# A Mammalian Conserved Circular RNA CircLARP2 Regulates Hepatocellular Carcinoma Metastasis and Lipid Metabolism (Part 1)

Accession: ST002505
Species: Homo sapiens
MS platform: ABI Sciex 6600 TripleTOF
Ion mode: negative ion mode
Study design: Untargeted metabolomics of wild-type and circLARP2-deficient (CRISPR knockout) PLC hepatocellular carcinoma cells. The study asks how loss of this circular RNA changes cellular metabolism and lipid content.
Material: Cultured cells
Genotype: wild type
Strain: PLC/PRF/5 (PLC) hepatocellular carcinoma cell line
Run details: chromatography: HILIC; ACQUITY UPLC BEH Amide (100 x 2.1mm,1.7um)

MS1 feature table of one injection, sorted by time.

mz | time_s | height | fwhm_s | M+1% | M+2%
145.061 | 354 | 2.2e3 | 7 | - | -
345.103 | 354 | 1.4e3 | 4 | - | -
130.087 | 354 | 1.4e3 | 14 | - | -
491.235 | 354 | 1.1e3 | 5 | - | -
376.066 | 354 | 1.0e3 | 5 | - | -
137.034 | 354 | 1.0e3 | 20 | - | -
458.189 | 354 | 9.2e2 | 3 | - | -
162.077 | 355 | 6.6e3 | 6 | 10 | -
382.072 | 355 | 2.0e3 | 4 | - | -
1178.578 | 355 | 1.4e3 | 6 | 71 | 35
460.164 | 355 | 5.9e3 | 6 | 22 | -
548.254 | 355 | 2.1e3 | 4 | - | -
448.213 | 355 | 1.8e3 | 7 | - | -
255.107 | 355 | 1.4e3 | 6 | - | -
1179.584 | 355 | 9.4e2 | 7 | 54 | -
341.105 | 356 | 4.2e3 | 5 | - | -
215.114 | 356 | 3.0e3 | 4 | - | -
1046.812 | 356 | 2.2e3 | 4 | 90 | -
161.055 | 356 | 1.4e3 | 5 | - | -
131.045 | 356 | 1.3e3 | 6 | - | -
302.096 | 356 | 1.2e3 | 4 | - | -
427.182 | 356 | 1.1e3 | 6 | - | -
382.137 | 356 | 8.5e2 | 8 | - | -
1047.056 | 357 | 2.3e3 | 4 | 76 | -
321.105 | 357 | 8.7e2 | 6 | - | -
242.081 | 358 | 1.3e3 | 4 | - | -
418.111 | 358 | 2.4e3 | 7 | - | -
787.397 | 358 | 2.2e3 | 5 | - | -
336.090 | 358 | 1.1e3 | 11 | - | -
221.065 | 358 | 1.0e3 | 4 | - | -
788.389 | 358 | 9.6e2 | 4 | - | -
797.412 | 358 | 8.8e2 | 5 | - | -
445.130 | 359 | 2.9e3 | 8 | 20 | -
171.077 | 359 | 2.3e3 | 6 | - | -
94.981 | 359 | 1.1e3 | 21 | - | -
228.062 | 359 | 1.1e3 | 4 | - | -
102.055 | 360 | 3.5e3 | 5 | - | -
327.165 | 361 | 3.8e3 | 5 | 18 | -
306.080 | 361 | 8.8e2 | 7 | - | -
201.024 | 361 | 8.5e2 | 28 | - | -
333.061 | 361 | 4.4e3 | 5 | - | -
193.034 | 362 | 2.5e3 | 18 | - | -
260.132 | 362 | 1.6e3 | 4 | 26 | -
465.161 | 362 | 1.2e3 | 5 | - | -
290.088 | 363 | 5.9e3 | 12 | - | -
260.095 | 363 | 2.2e3 | 8 | - | -
227.065 | 363 | 2.0e3 | 5 | - | -
536.207 | 363 | 1.8e3 | 3 | 37 | -
428.176 | 363 | 1.3e3 | 5 | - | -
249.014 | 363 | 1.3e3 | 8 | - | -
601.292 | 364 | 4.7e3 | 5 | 26 | -
230.038 | 364 | 1.2e3 | 8 | - | -
305.077 | 364 | 3.4e3 | 8 | - | -
121.029 | 364 | 1.6e3 | 8 | - | -
194.046 | 364 | 1.3e3 | 7 | - | -
332.086 | 364 | 1.1e3 | 9 | - | -
544.271 | 364 | 1.1e3 | 4 | - | -
189.087 | 364 | 1.1e3 | 8 | - | -
351.064 | 364 | 9.0e2 | 8 | - | -
145.061 | 365 | 5.0e3 | 8 | 7 | -
286.102 | 365 | 2.7e3 | 6 | 13 | -
265.081 | 365 | 1.7e3 | 5 | 19 | -
316.111 | 365 | 1.0e3 | 5 | - | -
191.067 | 366 | 1.8e3 | 5 | - | -
302.093 | 366 | 1.2e3 | 10 | - | -
127.050 | 366 | 1.1e3 | 9 | - | -
362.100 | 366 | 9.5e2 | 3 | - | -
418.180 | 367 | 6.2e3 | 5 | 21 | -
175.071 | 367 | 5.0e3 | 5 | - | -
260.051 | 367 | 1.1e3 | 6 | - | -
189.012 | 367 | 1.6e3 | 8 | - | -
248.971 | 367 | 1.2e3 | 35 | - | -
460.162 | 368 | 2.6e3 | 8 | 24 | 11
203.102 | 368 | 2.0e3 | 8 | - | -
321.130 | 368 | 1.9e3 | 7 | - | -
645.283 | 368 | 1.7e3 | 4 | 34 | -
983.517 | 368 | 1.5e3 | 4 | 41 | 22
343.123 | 368 | 9.6e2 | 9 | - | -
333.058 | 369 | 4.4e3 | 5 | - | -
446.149 | 369 | 3.6e3 | 5 | - | -
299.066 | 369 | 3.1e3 | 4 | - | -
487.174 | 369 | 2.6e3 | 7 | 30 | -
404.102 | 369 | 2.1e3 | 4 | - | -
278.086 | 369 | 1.6e3 | 5 | - | -
627.310 | 369 | 1.6e3 | 5 | - | -
628.316 | 369 | 1.1e3 | 5 | - | -
726.376 | 369 | 1.0e3 | 4 | - | -
352.062 | 369 | 9.5e2 | 6 | - | -
447.206 | 370 | 4.9e3 | 5 | 24 | -
548.180 | 370 | 2.9e3 | 4 | 26 | -
443.139 | 370 | 2.3e3 | 5 | - | -
562.197 | 370 | 2.3e3 | 4 | - | -
460.168 | 370 | 2.1e3 | 11 | 30 | 13
228.065 | 370 | 1.8e3 | 5 | - | -
116.072 | 370 | 1.5e3 | 5 | - | -
188.103 | 370 | 1.4e3 | 7 | - | -
481.114 | 370 | 9.6e2 | 4 | - | -
218.075 | 370 | 9.3e2 | 5 | - | -
608.184 | 370 | 9.1e2 | 3 | - | -
506.691 | 370 | 1.7e3 | 4 | - | -
269.087 | 370 | 1.4e3 | 7 | - | -
380.111 | 370 | 1.4e3 | 7 | - | -
470.259 | 370 | 1.1e3 | 4 | - | -
497.189 | 370 | 1.0e3 | 4 | - | -
343.160 | 370 | 9.1e2 | 11 | - | -
281.086 | 371 | 1.5e3 | 10 | - | -
330.124 | 371 | 1.0e3 | 6 | - | -
291.063 | 372 | 4.5e3 | 4 | - | -
421.138 | 373 | 3.8e3 | 5 | - | -
272.084 | 373 | 3.7e3 | 7 | 12 | -
258.068 | 373 | 2.9e3 | 3 | - | -
201.088 | 373 | 1.5e3 | 6 | - | -
329.146 | 373 | 1.3e3 | 8 | - | -
379.017 | 373 | 1.1e3 | 5 | - | -
437.170 | 373 | 1.1e3 | 6 | - | -
253.010 | 373 | 9.9e2 | 7 | - | -
227.063 | 373 | 8.5e2 | 6 | - | -
499.185 | 373 | 5.9e3 | 5 | 21 | -
139.051 | 373 | 4.8e3 | 10 | - | -
131.046 | 373 | 4.5e3 | 6 | - | -
504.144 | 373 | 3.9e3 | 3 | 23 | -
319.091 | 373 | 3.4e3 | 7 | - | -
526.125 | 373 | 3.2e3 | 6 | 22 | 79
203.049 | 373 | 3.0e3 | 9 | - | -
331.124 | 373 | 2.9e3 | 5 | - | -
314.133 | 373 | 2.3e3 | 5 | - | -
450.091 | 373 | 2.2e3 | 6 | - | -
168.043 | 373 | 2.1e3 | 5 | - | -
330.095 | 373 | 2.0e3 | 6 | - | -
707.198 | 373 | 1.9e3 | 6 | - | -
402.163 | 373 | 1.8e3 | 4 | - | -
328.150 | 373 | 1.7e3 | 6 | - | -
62.964 | 373 | 1.3e3 | 6 | - | -
384.151 | 373 | 1.3e3 | 7 | - | -
187.109 | 374 | 5.4e3 | 8 | 22 | -
226.047 | 374 | 4.6e3 | 6 | - | -
573.219 | 374 | 4.3e3 | 4 | 26 | -
388.150 | 374 | 4.2e3 | 4 | - | -
151.051 | 374 | 4.2e3 | 11 | - | -
318.096 | 374 | 3.8e3 | 6 | - | -
99.044 | 374 | 3.0e3 | 4 | - | -
213.015 | 374 | 2.2e3 | 7 | - | -
398.117 | 374 | 2.1e3 | 6 | - | -
241.096 | 374 | 1.8e3 | 6 | - | -
232.095 | 374 | 1.4e3 | 8 | - | -
832.307 | 374 | 1.2e3 | 4 | - | -
315.131 | 374 | 1.2e3 | 7 | - | -
381.106 | 374 | 1.2e3 | 8 | 41 | -
585.148 | 374 | 1.1e3 | 5 | - | -
354.073 | 374 | 1.0e3 | 6 | - | -
300.086 | 374 | 9.9e2 | 4 | - | -
364.998 | 374 | 9.8e2 | 6 | - | -
257.044 | 374 | 9.8e2 | 6 | - | -
387.161 | 374 | 9.0e2 | 5 | - | -
770.301 | 374 | 8.8e2 | 4 | - | -
258.072 | 375 | 2.3e3 | 3 | - | -
156.989 | 375 | 1.0e3 | 6 | - | -
112.040 | 375 | 2.1e3 | 6 | - | -
430.230 | 375 | 1.3e3 | 6 | 36 | -
341.145 | 375 | 1.0e3 | 3 | - | -
384.186 | 376 | 2.9e3 | 6 | - | -
344.109 | 376 | 2.1e3 | 9 | 38 | -
566.296 | 376 | 1.7e3 | 5 | - | -
170.046 | 376 | 1.5e3 | 8 | - | -
311.083 | 376 | 1.3e3 | 6 | - | -
446.157 | 376 | 9.1e2 | 5 | - | -
166.051 | 376 | 8.7e2 | 5 | - | -
249.034 | 377 | 1.8e3 | 7 | - | -
248.040 | 377 | 4.4e3 | 6 | - | -
229.029 | 377 | 2.8e3 | 10 | - | -
125.071 | 377 | 2.6e3 | 10 | - | -
355.199 | 377 | 2.4e3 | 6 | - | -
307.085 | 377 | 1.1e3 | 4 | - | -
213.050 | 378 | 5.6e3 | 11 | - | -
408.131 | 378 | 3.4e3 | 4 | - | -
157.062 | 378 | 1.6e3 | 7 | - | -
190.018 | 378 | 1.2e3 | 8 | - | -
561.034 | 378 | 8.5e2 | 3 | - | -
259.129 | 379 | 2.1e3 | 8 | - | -
481.113 | 379 | 1.8e3 | 5 | - | -
529.162 | 379 | 8.8e2 | 5 | - | -
479.120 | 380 | 5.5e3 | 5 | - | -
283.032 | 380 | 5.1e3 | 6 | 21 | -
331.046 | 380 | 4.8e3 | 6 | - | -
506.138 | 380 | 4.5e3 | 4 | - | -
218.077 | 380 | 3.1e3 | 5 | - | -
303.130 | 380 | 2.8e3 | 4 | - | -
148.062 | 380 | 2.5e3 | 4 | - | -
807.404 | 380 | 2.3e3 | 5 | 46 | -
385.118 | 380 | 1.9e3 | 4 | - | -
325.153 | 380 | 1.7e3 | 4 | - | -
548.109 | 380 | 1.6e3 | 6 | - | -
192.032 | 380 | 1.5e3 | 5 | - | -
273.119 | 380 | 1.4e3 | 3 | - | -
328.041 | 380 | 9.3e2 | 3 | - | -
623.098 | 380 | 9.2e2 | 5 | - | -
611.136 | 380 | 4.6e3 | 6 | - | -
547.171 | 380 | 4.2e3 | 3 | 45 | -
282.063 | 380 | 4.0e3 | 5 | - | -
369.174 | 380 | 3.7e3 | 4 | - | -
344.102 | 380 | 3.3e3 | 3 | - | -
348.141 | 380 | 3.0e3 | 4 | - | -
242.114 | 380 | 2.8e3 | 3 | - | -
145.098 | 380 | 2.7e3 | 14 | - | -
276.137 | 380 | 2.6e3 | 5 | - | -
291.097 | 380 | 1.9e3 | 5 | - | -
757.299 | 380 | 1.8e3 | 4 | - | -
531.285 | 380 | 1.8e3 | 5 | - | -
192.035 | 380 | 1.8e3 | 5 | - | -
216.036 | 380 | 1.7e3 | 3 | - | -
357.109 | 380 | 1.6e3 | 7 | - | -
97.029 | 380 | 1.4e3 | 5 | - | -
167.043 | 380 | 1.2e3 | 2 | - | -
132.083 | 380 | 1.0e3 | 4 | - | -
372.228 | 380 | 1.0e3 | 4 | - | -
331.042 | 381 | 5.2e3 | 5 | - | -
418.184 | 381 | 5.0e3 | 8 | - | -
225.098 | 381 | 4.4e3 | 4 | - | -
284.099 | 381 | 4.3e3 | 5 | - | -
377.084 | 381 | 3.1e3 | 6 | - | -
227.103 | 381 | 2.8e3 | 6 | - | -
129.018 | 381 | 2.4e3 | 7 | - | -
228.099 | 381 | 2.1e3 | 5 | - | -
272.123 | 381 | 2.1e3 | 7 | - | -
130.049 | 381 | 2.0e3 | 5 | - | -
173.094 | 381 | 2.0e3 | 5 | - | -
341.099 | 381 | 1.8e3 | 5 | - | -
296.096 | 381 | 1.7e3 | 3 | - | -
255.109 | 381 | 1.7e3 | 5 | - | -
73.029 | 381 | 1.6e3 | 3 | - | -
188.103 | 381 | 1.5e3 | 5 | - | -
379.090 | 381 | 1.3e3 | 7 | - | -
334.126 | 381 | 1.3e3 | 5 | - | -
502.225 | 381 | 1.1e3 | 5 | - | -
345.216 | 381 | 1.1e3 | 5 | - | -
166.050 | 381 | 1.0e3 | 8 | - | -
147.029 | 381 | 1.0e3 | 11 | - | -
329.220 | 381 | 9.5e2 | 4 | - | -
211.000 | 381 | 8.9e2 | 7 | - | -
633.309 | 381 | 8.7e2 | 5 | - | -
217.030 | 382 | 6.8e3 | 6 | - | -
404.141 | 382 | 5.7e3 | 5 | 21 | -
269.021 | 382 | 5.5e3 | 6 | - | -
125.024 | 382 | 5.2e3 | 5 | - | -
162.079 | 382 | 4.4e3 | 3 | - | -
244.165 | 382 | 3.9e3 | 6 | - | -
298.114 | 382 | 3.5e3 | 5 | - | -
136.050 | 382 | 3.1e3 | 5 | - | -
444.256 | 382 | 2.9e3 | 3 | - | -
99.008 | 382 | 2.7e3 | 5 | - | -
351.141 | 382 | 2.2e3 | 4 | - | -
72.996 | 382 | 2.1e3 | 3 | - | -
194.049 | 382 | 1.9e3 | 6 | - | -
143.036 | 382 | 1.8e3 | 3 | - | -
329.150 | 382 | 1.5e3 | 5 | - | -
221.013 | 382 | 1.5e3 | 5 | - | -
282.031 | 382 | 1.5e3 | 4 | - | -
701.326 | 382 | 1.3e3 | 5 | - | -
205.056 | 382 | 1.2e3 | 4 | - | -
355.160 | 382 | 1.0e3 | 3 | - | -
278.088 | 382 | 9.8e2 | 7 | - | -
549.137 | 382 | 9.3e2 | 3 | - | -
93.047 | 382 | 6.0e3 | 5 | - | -
178.499 | 382 | 4.8e3 | 5 | - | -
658.200 | 382 | 3.5e3 | 3 | - | -
261.062 | 382 | 3.4e3 | 4 | - | -
193.034 | 382 | 2.3e3 | 10 | - | -
316.110 | 382 | 2.1e3 | 3 | - | -
596.267 | 382 | 1.8e3 | 3 | - | -
109.041 | 382 | 1.6e3 | 3 | - | -
81.047 | 382 | 1.3e3 | 3 | - | -
153.583 | 382 | 1.3e3 | 6 | - | -
85.030 | 382 | 1.2e3 | 7 | - | -
265.147 | 382 | 9.4e2 | 7 | - | -
544.158 | 382 | 9.0e2 | 3 | - | -
71.014 | 383 | 2.3e3 | 6 | - | -
200.034 | 383 | 1.8e3 | 5 | - | -
114.054 | 383 | 1.5e3 | 4 | - | -
386.244 | 383 | 1.1e3 | 6 | - | -
160.546 | 383 | 1.1e3 | 3 | - | -
485.150 | 383 | 1.1e3 | 5 | - | -
178.043 | 383 | 9.9e2 | 5 | - | -
299.024 | 384 | 4.1e3 | 4 | - | -
115.003 | 384 | 2.6e3 | 5 | - | -
620.154 | 384 | 1.2e3 | 5 | - | -
519.103 | 384 | 1.1e3 | 5 | - | -
584.238 | 384 | 1.0e3 | 3 | - | -
213.382 | 384 | 5.4e3 | 5 | - | -
473.273 | 384 | 4.7e3 | 5 | 33 | -
704.107 | 384 | 2.5e3 | 5 | - | -
416.086 | 384 | 2.4e3 | 5 | - | -
825.477 | 384 | 2.1e3 | 5 | - | -
533.089 | 384 | 1.7e3 | 5 | - | -
311.035 | 384 | 1.7e3 | 5 | - | -
219.177 | 384 | 1.5e3 | 3 | - | -
504.135 | 384 | 1.4e3 | 4 | - | -
411.124 | 384 | 1.4e3 | 6 | - | -
506.057 | 384 | 1.4e3 | 4 | - | -
741.172 | 384 | 1.3e3 | 2 | - | -
469.058 | 384 | 1.3e3 | 5 | - | -
546.138 | 384 | 9.8e2 | 3 | - | -
473.267 | 385 | 4.5e3 | 5 | - | -
429.105 | 385 | 4.0e3 | 3 | - | -
62.963 | 385 | 2.1e3 | 5 | - | -
1178.178 | 385 | 1.8e3 | 3 | - | -
919.141 | 385 | 1.6e3 | 3 | - | -
484.062 | 385 | 1.2e3 | 6 | - | -
467.054 | 386 | 6.7e3 | 7 | - | -
1162.205 | 386 | 4.8e3 | 4 | - | -
941.133 | 386 | 3.7e3 | 3 | - | -
259.092 | 386 | 3.2e3 | 4 | - | -
409.164 | 386 | 3.1e3 | 7 | - | -
296.051 | 386 | 2.8e3 | 6 | - | -
593.271 | 386 | 2.7e3 | 5 | - | -
706.089 | 386 | 8.7e2 | 3 | - | -
588.107 | 386 | 3.2e3 | 4 | 30 | -
432.088 | 386 | 1.3e3 | 8 | - | -
138.021 | 386 | 1.2e3 | 16 | - | -
61.018 | 387 | 5.0e3 | 13 | - | -
165.040 | 387 | 3.4e3 | 12 | - | -
236.027 | 387 | 2.9e3 | 4 | - | -
157.123 | 387 | 2.5e3 | 54 | - | -
171.137 | 387 | 1.3e3 | 18 | - | -
299.025 | 387 | 4.9e3 | 3 | - | -
245.075 | 387 | 2.4e3 | 4 | - | -
645.200 | 387 | 2.0e3 | 5 | - | -
628.139 | 387 | 1.5e3 | 6 | - | -
275.088 | 387 | 1.2e3 | 5 | - | -
143.107 | 387 | 1.0e3 | 32 | - | -
398.091 | 387 | 9.4e2 | 5 | - | -
407.076 | 388 | 1.3e3 | 3 | - | -
529.155 | 388 | 1.2e3 | 6 | 49 | -
340.045 | 388 | 1.1e3 | 4 | - | -
162.023 | 388 | 9.2e2 | 7 | - | -
496.176 | 389 | 6.4e3 | 5 | 21 | -
377.083 | 389 | 1.8e3 | 6 | 20 | -
404.105 | 389 | 1.6e3 | 9 | - | -
204.052 | 389 | 1.4e3 | 3 | - | -
121.029 | 389 | 8.6e2 | 14 | - | -
656.050 | 390 | 4.4e3 | 4 | - | -
365.046 | 390 | 2.1e3 | 10 | - | -
655.379 | 390 | 8.5e2 | 5 | 42 | -
522.041 | 390 | 2.0e3 | 3 | - | -
383.113 | 390 | 1.9e3 | 12 | - | -
131.034 | 391 | 2.9e3 | 5 | - | -
328.046 | 391 | 1.2e3 | 4 | - | -
505.093 | 391 | 8.6e2 | 4 | - | -
359.167 | 392 | 5.7e3 | 5 | - | -
193.034 | 392 | 5.3e3 | 5 | 13 | -
137.035 | 392 | 4.9e3 | 10 | 7 | -
370.086 | 392 | 4.7e3 | 5 | - | -
520.223 | 392 | 2.1e3 | 5 | - | -
94.981 | 392 | 1.1e3 | 13 | - | -
351.139 | 392 | 8.6e2 | 8 | - | -
295.100 | 392 | 2.1e3 | 6 | - | -
343.123 | 392 | 2.1e3 | 5 | - | -
347.085 | 392 | 1.6e3 | 8 | - | -
250.044 | 392 | 9.4e2 | 8 | - | -
110.072 | 393 | 2.2e3 | 11 | - | -
359.128 | 393 | 1.5e3 | 6 | - | -
274.141 | 393 | 1.0e3 | 5 | - | -
341.092 | 393 | 9.7e2 | 5 | - | -
498.191 | 394 | 1.3e3 | 6 | - | -
248.972 | 394 | 1.3e3 | 12 | - | -
399.197 | 394 | 1.2e3 | 5 | 29 | -
264.059 | 394 | 1.0e3 | 5 | - | -
245.116 | 394 | 4.5e3 | 3 | - | -
253.049 | 394 | 1.4e3 | 8 | - | -
505.212 | 394 | 1.2e3 | 8 | - | -
499.213 | 394 | 1.1e3 | 6 | 32 | -
399.202 | 394 | 1.0e3 | 5 | 36 | -
118.049 | 395 | 2.2e3 | 5 | - | -
444.120 | 395 | 1.4e3 | 8 | - | -
126.057 | 395 | 9.2e2 | 3 | - | -
611.045 | 396 | 1.6e3 | 3 | - | -
366.108 | 396 | 1.0e3 | 6 | - | -
633.025 | 396 | 9.5e2 | 4 | - | -
187.473 | 396 | 9.3e2 | 3 | - | -
399.100 | 396 | 9.2e2 | 3 | - | -
624.347 | 396 | 8.7e2 | 12 | - | -
456.219 | 396 | 8.5e2 | 10 | - | -
418.181 | 398 | 4.5e3 | 6 | - | -
263.069 | 398 | 3.9e3 | 8 | - | -
323.098 | 398 | 3.5e3 | 5 | - | -
436.104 | 398 | 1.3e3 | 3 | - | -
530.258 | 398 | 9.8e2 | 4 | - | -
359.044 | 399 | 6.6e3 | 5 | - | -
245.078 | 399 | 5.4e3 | 3 | - | -
394.148 | 399 | 4.9e3 | 4 | 16 | -
428.214 | 399 | 3.9e3 | 4 | - | -
183.041 | 399 | 3.7e3 | 5 | - | -
211.082 | 399 | 3.1e3 | 4 | - | -
281.028 | 399 | 3.0e3 | 6 | - | -
395.067 | 399 | 2.3e3 | 4 | - | -
375.019 | 399 | 2.3e3 | 3 | - | -
709.399 | 399 | 1.9e3 | 8 | 42 | -
321.129 | 399 | 1.4e3 | 8 | - | -
191.018 | 399 | 1.3e3 | 11 | - | -
404.166 | 399 | 1.2e3 | 4 | - | -
566.034 | 399 | 1.1e3 | 4 | - | -
